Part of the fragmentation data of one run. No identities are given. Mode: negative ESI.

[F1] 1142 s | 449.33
m=449.330;h=1.000

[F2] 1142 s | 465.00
m=465.000;h=1.000

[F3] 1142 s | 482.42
m=482.420;h=1.000

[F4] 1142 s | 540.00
m=540.000;h=1.000

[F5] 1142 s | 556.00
m=556.000;h=1.000

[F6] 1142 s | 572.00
m=572.000;h=1.000

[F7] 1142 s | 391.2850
m=391.285;h=1.000

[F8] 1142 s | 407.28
m=407.280;h=1.000

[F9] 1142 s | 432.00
m=432.000;h=1.000

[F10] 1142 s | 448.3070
m=448.307;h=1.000

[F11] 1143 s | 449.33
m=449.330;h=1.000

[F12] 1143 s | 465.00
m=465.000;h=1.000

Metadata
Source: Mus musculus
Instrument: Thermo TSQ Quantiva
Sample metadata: material: Gallbladder; treatment: choline-deficient high-fat diet (CDAHFD) for 8 weeks; method: bile acid analysis, targeted LC-MS; genotype: liver-specific TCF7L2 DNA-binding domain deletion (Hep-TCF7L2 delta DBD)
Dataset: The Spatial Transcriptional Activity of Hepatic TCF7L2 Regulates Zonated Metabolic Pathways that Contribute to Liver Fibrosis
